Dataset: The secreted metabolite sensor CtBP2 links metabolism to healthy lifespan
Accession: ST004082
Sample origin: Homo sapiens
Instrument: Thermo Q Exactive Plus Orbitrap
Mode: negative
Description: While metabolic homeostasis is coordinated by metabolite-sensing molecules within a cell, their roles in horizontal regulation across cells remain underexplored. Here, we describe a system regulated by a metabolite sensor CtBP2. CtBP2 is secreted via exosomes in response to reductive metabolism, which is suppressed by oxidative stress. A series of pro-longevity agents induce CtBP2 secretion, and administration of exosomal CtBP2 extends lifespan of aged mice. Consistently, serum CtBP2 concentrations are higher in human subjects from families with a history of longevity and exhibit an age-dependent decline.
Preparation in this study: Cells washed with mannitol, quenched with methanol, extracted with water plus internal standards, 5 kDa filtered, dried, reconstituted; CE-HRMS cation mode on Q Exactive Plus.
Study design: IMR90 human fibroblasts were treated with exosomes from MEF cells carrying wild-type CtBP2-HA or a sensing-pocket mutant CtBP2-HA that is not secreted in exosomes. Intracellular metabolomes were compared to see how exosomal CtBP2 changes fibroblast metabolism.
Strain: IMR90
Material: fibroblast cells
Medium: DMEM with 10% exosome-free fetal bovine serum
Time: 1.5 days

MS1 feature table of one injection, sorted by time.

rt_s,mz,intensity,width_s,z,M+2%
906,168.991,1.1e5,7,1,2
906,266.967,4.7e4,8,-,-
906,364.944,4.3e4,9,1,4
906,560.898,5.3e3,9,-,-
907,338.988,4.2e4,6,1,-
907,436.965,1.5e4,6,-,-
907,462.921,1.4e4,8,-,-
907,495.182,6.4e3,8,1,-
907,78.958,5.7e3,9,-,-
907,481.166,7.0e3,8,1,-
908,155.002,1.4e4,17,-,-
908,76.970,1.9e4,4,-,-
908,96.971,6.2e3,4,-,-
908,78.960,5.1e3,8,-,-
910,94.981,4.8e4,5,-,-
912,76.970,1.9e4,3,-,-
912,108.996,4.0e4,11,-,-
913,176.936,4.3e4,10,-,-
914,98.974,9.7e3,7,-,-
915,78.960,5.8e3,5,-,-
916,155.002,1.4e4,48,-,-
916,96.960,9.5e3,3,-,-
916,76.970,2.0e4,5,-,-
918,96.960,8.3e3,2,-,-
919,174.947,4.2e4,4,-,-
919,176.936,4.0e4,5,-,-
921,76.970,1.9e4,3,-,-
922,108.996,3.8e4,10,-,-
922,174.947,3.7e4,2,-,-
922,76.970,1.8e4,2,-,-
922,555.994,5.5e3,9,-,-
926,75.562,1.9e4,7,-,-
926,108.996,4.0e4,5,-,-
927,80.963,6.9e3,73,-,-
928,76.970,1.8e4,7,-,-
929,98.974,7.8e3,5,-,-
932,108.996,3.9e4,3,-,-
932,76.970,1.9e4,7,-,-
933,75.562,2.1e4,7,-,-
934,108.996,3.5e4,3,-,-
936,98.974,9.1e3,18,-,-
936,166.066,5.5e3,71,-,-
936,94.981,5.1e4,6,-,-
936,176.936,4.5e4,17,-,-
936,73.029,1.3e4,22,-,-
937,108.996,3.9e4,4,-,-
937,76.970,1.8e4,9,-,-
938,230.986,5.0e3,25,-,-
939,166.975,2.0e4,3,-,-
940,108.996,4.2e4,7,-,-
940,184.985,1.6e4,4,-,-
942,166.975,3.1e4,7,-,-
942,184.985,1.9e4,5,-,-
942,460.905,1.7e4,9,-,-
942,136.964,7.1e3,8,-,-
942,144.992,5.1e3,173,-,-
942,280.983,5.0e3,32,-,-
943,264.952,1.8e5,8,1,2
943,362.929,7.1e4,9,1,3
943,75.562,2.0e4,5,-,-
943,154.947,5.6e3,64,-,-
943,558.882,7.5e3,9,-,-
945,76.970,1.9e4,3,-,-
945,73.029,1.3e4,3,-,-
945,158.925,1.3e4,13,-,-
948,94.981,5.4e4,13,-,-
951,108.996,4.0e4,10,-,-
951,158.925,1.3e4,15,-,-
952,98.974,8.7e3,9,-,-
953,555.994,6.0e3,8,-,-
956,73.029,1.4e4,28,1,-
957,94.981,5.2e4,6,-,-
957,75.562,2.1e4,23,-,-
960,108.996,3.8e4,2,-,-
961,76.970,2.0e4,5,-,-
962,96.960,9.3e3,4,-,-
962,282.962,5.7e3,6,-,-
963,184.985,6.3e3,8,-,-
964,98.974,9.8e3,8,-,-
965,94.981,4.9e4,6,-,-
966,158.925,1.3e4,9,-,-
967,98.974,8.8e3,4,-,-
967,94.981,5.4e4,3,-,-
967,176.936,4.6e4,13,-,-
968,108.996,4.2e4,20,-,-
969,94.981,4.5e4,2,-,-
970,76.970,1.8e4,7,-,-
970,78.960,4.9e3,4,-,-
971,94.981,4.8e4,5,-,-
972,181.072,2.7e4,53,-,-
972,75.561,2.4e4,5,-,-
975,155.002,1.4e4,17,-,-
976,555.994,5.7e3,5,-,-
977,108.996,3.8e4,3,-,-
977,76.970,1.9e4,7,-,-
977,158.925,1.3e4,21,-,-
977,96.960,9.1e3,3,-,-
978,174.947,4.7e4,22,-,-
978,75.561,2.0e4,3,-,-
981,75.562,1.9e4,8,-,-
982,98.974,1.0e4,16,-,-
982,478.916,6.7e3,8,-,-
983,184.985,3.9e4,8,1,-
983,76.970,1.9e4,6,-,-
983,370.978,7.2e3,6,-,-
983,380.939,2.2e4,9,1,-
984,282.962,2.3e4,8,-,-
984,432.856,1.1e4,134,-,-
987,176.936,4.8e4,3,-,-
987,555.994,4.8e3,5,-,-
988,108.996,4.5e4,20,-,-
988,155.002,1.4e4,16,-,-
988,94.981,5.3e4,9,-,-
988,76.970,2.0e4,7,-,-
989,409.145,5.0e3,51,-,-
990,96.960,9.8e3,12,-,-
991,75.562,2.0e4,16,-,-
993,94.981,4.3e4,5,-,-
994,176.936,4.4e4,6,-,-
997,94.981,4.9e4,2,-,-
998,176.936,4.6e4,4,-,-
998,76.970,1.8e4,6,-,-
1002,76.970,1.7e4,3,-,-
1004,108.996,4.3e4,7,-,-
1005,158.925,1.2e4,6,-,-
1006,108.996,4.1e4,4,-,-
1006,76.970,2.1e4,5,-,-
1006,178.972,6.6e3,7,-,-
1007,216.928,1.2e4,322,-,-
1008,75.562,2.0e4,9,-,-
1009,154.947,5.5e3,51,-,-
1010,76.970,1.9e4,3,-,-
1012,176.936,4.5e4,5,-,-
1013,155.002,1.4e4,33,-,-
1014,176.936,4.5e4,2,-,-
1014,76.970,2.0e4,6,-,-
1014,158.925,1.3e4,11,-,-
1015,414.845,8.9e3,136,-,-
1015,108.996,4.1e4,10,-,-
1021,94.981,5.3e4,5,-,-
1021,176.936,4.5e4,15,-,-
1021,76.970,2.0e4,4,-,-
1021,98.974,9.4e3,21,-,-
1023,76.970,1.8e4,5,-,-
1024,75.561,2.1e4,4,-,-
1024,158.925,1.4e4,25,-,-
1024,98.974,9.4e3,4,-,-
1028,78.960,5.2e3,4,-,-
1029,98.974,1.0e4,11,-,-
1029,80.963,6.6e3,43,-,-
1031,73.029,1.7e4,57,-,-
1032,117.019,4.5e4,4,1,-
1032,176.936,4.7e4,6,-,-
1032,75.562,2.0e4,8,-,-
1033,94.981,4.9e4,9,-,-
1033,108.996,4.6e4,5,-,-
1033,76.970,2.1e4,8,-,-
1033,248.023,1.4e4,15,-,-
1033,205.035,1.0e4,7,-,-
1033,254.913,6.0e3,19,-,-
1034,117.019,3.6e4,3,-,-
1035,443.977,6.6e3,15,-,-
1036,555.994,4.8e3,4,-,-
1037,166.975,2.0e4,8,-,-
1037,362.928,1.4e4,7,-,-
1037,264.952,1.6e4,6,-,-
1038,75.561,2.0e4,6,-,-
1038,76.970,1.9e4,4,-,-
1038,145.014,2.6e4,3,-,-
1038,98.974,8.8e3,4,-,-
1038,346.000,5.7e3,15,-,-
1039,176.936,4.4e4,10,-,-
1039,76.970,1.9e4,5,-,-
1040,174.947,4.7e4,18,-,-
1040,133.014,2.9e5,2,-,-
1040,115.003,1.0e4,2,-,-
1041,108.996,3.6e4,6,-,-
1042,556.002,4.3e4,7,-,-
1042,242.991,9.2e3,13,-,-
1042,680.066,8.1e3,4,-,-
1042,75.673,6.6e3,9,-,-
1042,680.060,5.8e3,4,-,-
1042,683.018,5.4e3,6,-,-
1042,326.187,5.2e3,3,-,-
1042,804.068,5.0e3,4,-,-
1042,94.980,5.0e4,14,-,-
1043,133.017,7.1e3,3,-,-
1044,101.024,1.5e4,6,-,-
1045,134.017,7.2e4,9,-,-
1045,145.014,5.8e4,11,-,-
1045,71.014,5.6e3,7,-,-
1045,230.991,1.1e5,9,1,-
1045,115.004,5.9e4,4,1,-
1046,108.996,3.6e4,3,-,-
1046,275.021,3.4e4,9,-,-
1046,328.968,2.0e4,10,1,-
1046,89.024,1.0e4,11,-,-
1046,267.035,9.9e3,7,1,-
1047,76.970,1.8e4,4,-,-
1048,101.024,1.3e4,8,-,-
